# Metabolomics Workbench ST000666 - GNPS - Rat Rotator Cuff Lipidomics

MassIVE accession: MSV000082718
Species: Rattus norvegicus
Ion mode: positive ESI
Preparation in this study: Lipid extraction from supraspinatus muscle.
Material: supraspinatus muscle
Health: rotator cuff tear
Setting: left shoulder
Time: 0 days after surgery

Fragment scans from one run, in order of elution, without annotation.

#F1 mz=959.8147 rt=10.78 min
959.8007: 999
605.5493: 746
603.5348: 524
577.5185: 108
631.5653: 98
607.5668: 65

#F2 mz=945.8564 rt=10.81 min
945.8566: 999
631.5648: 142
603.5330: 109
633.5807: 92
930.8470: 86
629.5501: 80
59.0639: 60
601.5171: 36
657.5797: 19
605.5503: 18
575.5026: 14
913.8225: 11
942.8664: 10

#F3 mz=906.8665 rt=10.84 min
579.5324: 999
605.5415: 199
604.5366: 148
607.5556: 125
606.5526: 104
608.5690: 46
609.5704: 44
603.5352: 42

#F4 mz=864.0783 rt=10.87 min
590.5568: 999
564.5388: 736
589.5544: 550
846.7919: 348
563.5305: 284
577.5121: 262
563.5477: 151
578.5053: 121

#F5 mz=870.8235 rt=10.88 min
581.5394: 999
870.8249: 883
580.5359: 762
582.5416: 336
579.5319: 238
583.5455: 218
868.8152: 215

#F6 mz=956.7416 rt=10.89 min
871.7698: 999
887.7441: 946
659.5946: 389
599.5001: 189
939.8335: 160
657.5814: 104
601.5154: 101
655.5633: 63

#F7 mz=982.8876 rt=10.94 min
982.8771: 999
923.8027: 743
685.6111: 129
965.8506: 91
599.5025: 68
687.6250: 33
633.5781: 31
683.5945: 31

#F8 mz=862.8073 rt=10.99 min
862.8173: 999
589.5527: 910
565.5529: 598
563.5372: 364
575.5014: 131
845.7926: 128
577.5153: 105
561.5229: 99
603.5323: 59
591.5675: 58

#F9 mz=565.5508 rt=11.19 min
371.0538: 999
565.5531: 344
195.0357: 275
329.0070: 154
310.9968: 63

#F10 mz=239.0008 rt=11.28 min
238.9995: 999
197.0406: 504
196.0384: 201
197.0921: 174
163.0748: 114
116.9678: 106
180.9780: 93
155.0446: 74
170.0803: 64
195.0346: 46
198.9872: 40
117.9712: 35
154.0851: 34
169.0966: 28
152.8900: 26
105.0330: 24
84.0817: 22
197.1419: 21

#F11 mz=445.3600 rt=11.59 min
359.0273: 999
429.0888: 659
307.2985: 468
417.3724: 454
427.3565: 410
139.0755: 355
289.2889: 353
341.0170: 237
403.3557: 161
399.3605: 158
385.3474: 155
324.9887: 147
165.0910: 143
217.0190: 140
428.3770: 133
428.3061: 121
225.0428: 116
195.0358: 110

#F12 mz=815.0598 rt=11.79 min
603.0283: 999
621.0391: 977
797.0571: 743
815.0684: 524
445.0213: 368
427.0115: 246
